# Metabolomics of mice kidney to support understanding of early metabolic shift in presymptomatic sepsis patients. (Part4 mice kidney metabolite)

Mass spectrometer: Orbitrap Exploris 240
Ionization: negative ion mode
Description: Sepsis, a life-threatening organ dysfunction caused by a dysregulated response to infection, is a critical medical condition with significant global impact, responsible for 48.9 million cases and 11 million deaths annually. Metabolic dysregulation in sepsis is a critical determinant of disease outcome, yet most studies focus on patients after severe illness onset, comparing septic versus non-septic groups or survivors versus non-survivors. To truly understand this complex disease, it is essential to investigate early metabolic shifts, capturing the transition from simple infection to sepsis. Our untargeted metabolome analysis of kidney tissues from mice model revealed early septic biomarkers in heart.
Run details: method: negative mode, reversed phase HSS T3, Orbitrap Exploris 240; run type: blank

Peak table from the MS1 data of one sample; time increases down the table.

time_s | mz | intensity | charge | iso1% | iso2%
716 | 518.832 | 3.3e4 | - | - | -
716 | 287.835 | 3.1e4 | - | - | -
716 | 464.880 | 3.0e4 | - | - | -
716 | 673.705 | 2.9e4 | - | - | -
716 | 321.872 | 2.7e4 | - | - | -
716 | 482.837 | 2.7e4 | - | - | -
718 | 402.163 | 2.7e4 | - | - | -
718 | 174.961 | 2.6e4 | - | - | -
718 | 305.870 | 3.9e4 | - | - | -
718 | 657.749 | 3.8e4 | - | - | -
718 | 594.837 | 3.4e4 | - | - | -
718 | 654.805 | 3.3e4 | - | - | -
718 | 133.904 | 3.1e4 | - | - | -
718 | 215.846 | 3.0e4 | - | - | -
718 | 396.877 | 2.9e4 | - | - | -
718 | 242.839 | 2.5e4 | - | - | -
718 | 517.778 | 2.3e4 | - | - | -
719 | 304.908 | 4.7e4 | - | - | -
719 | 153.900 | 4.6e4 | - | - | -
719 | 110.976 | 3.9e4 | - | - | -
719 | 473.836 | 3.9e4 | - | - | -
719 | 657.717 | 3.7e4 | - | - | -
719 | 312.850 | 3.3e4 | - | - | -
719 | 147.940 | 3.1e4 | - | - | -
719 | 610.810 | 3.0e4 | - | - | -
719 | 325.833 | 2.6e4 | - | - | -
720 | 417.848 | 3.2e4 | - | - | -
720 | 319.889 | 3.1e4 | - | - | -
720 | 182.902 | 2.9e4 | - | - | -
720 | 220.896 | 2.7e4 | - | - | -
720 | 294.954 | 5.6e4 | - | - | -
720 | 251.852 | 4.4e4 | - | - | -
720 | 330.899 | 3.9e4 | - | - | -
720 | 463.891 | 3.7e4 | - | - | -
720 | 489.826 | 3.7e4 | - | - | -
720 | 604.792 | 3.6e4 | - | - | -
720 | 297.925 | 2.9e4 | - | - | -
721 | 141.936 | 3.9e4 | - | - | -
721 | 219.845 | 3.7e4 | - | - | -
721 | 215.922 | 3.7e4 | - | - | -
721 | 460.857 | 3.0e4 | - | - | -
721 | 164.836 | 2.7e4 | - | - | -
721 | 236.920 | 2.7e4 | - | - | -
722 | 199.900 | 3.6e4 | - | - | -
722 | 188.888 | 2.8e4 | - | - | -
722 | 349.867 | 2.5e4 | - | - | -
722 | 265.148 | 3.6e4 | - | - | -
722 | 311.843 | 3.4e4 | - | - | -
722 | 468.816 | 2.8e4 | - | - | -
722 | 790.695 | 2.6e4 | - | - | -
722 | 507.835 | 2.6e4 | - | - | -
722 | 624.804 | 2.6e4 | - | - | -
723 | 369.107 | 6.0e4 | - | - | -
723 | 216.870 | 3.2e4 | - | - | -
723 | 98.907 | 3.2e4 | - | - | -
723 | 231.871 | 3.1e4 | - | - | -
723 | 292.869 | 3.0e4 | - | - | -
723 | 186.934 | 3.0e4 | - | - | -
723 | 230.905 | 2.6e4 | - | - | -
723 | 665.777 | 2.4e4 | - | - | -
724 | 178.961 | 4.2e4 | - | - | -
724 | 212.882 | 3.6e4 | - | - | -
724 | 191.946 | 3.4e4 | - | - | -
724 | 200.852 | 3.3e4 | - | - | -
724 | 437.814 | 3.1e4 | - | - | -
724 | 565.836 | 2.3e4 | - | - | -
724 | 157.968 | 3.8e4 | - | - | -
724 | 178.949 | 3.0e4 | - | - | -
724 | 679.704 | 2.3e4 | - | - | -
725 | 455.786 | 3.3e4 | - | - | -
725 | 402.163 | 2.9e4 | - | - | -
726 | 673.705 | 4.5e4 | - | - | -
726 | 654.807 | 3.5e4 | - | - | -
726 | 310.842 | 4.7e4 | - | - | -
726 | 181.862 | 4.5e4 | - | - | -
726 | 201.957 | 4.2e4 | - | - | -
726 | 266.919 | 3.8e4 | - | - | -
726 | 128.950 | 3.4e4 | - | - | -
726 | 245.856 | 3.0e4 | - | - | -
726 | 147.939 | 2.7e4 | - | - | -
726 | 336.879 | 2.5e4 | - | - | -
727 | 202.929 | 4.7e4 | - | - | -
727 | 436.132 | 3.9e4 | - | - | -
727 | 297.827 | 3.8e4 | - | - | -
727 | 202.867 | 3.6e4 | - | - | -
727 | 270.971 | 3.4e4 | - | - | -
727 | 654.720 | 3.2e4 | - | - | -
727 | 260.872 | 2.6e4 | - | - | -
728 | 686.751 | 5.2e4 | - | - | -
728 | 544.819 | 3.7e4 | - | - | -
728 | 186.934 | 3.6e4 | - | - | -
728 | 187.861 | 3.3e4 | - | - | -
728 | 251.852 | 3.3e4 | - | - | -
728 | 175.925 | 2.9e4 | - | - | -
728 | 190.923 | 2.9e4 | - | - | -
728 | 482.811 | 2.8e4 | - | - | -
728 | 167.924 | 2.7e4 | - | - | -
728 | 159.869 | 4.8e4 | - | - | -
728 | 89.941 | 3.9e4 | - | - | -
728 | 523.813 | 2.7e4 | - | - | -
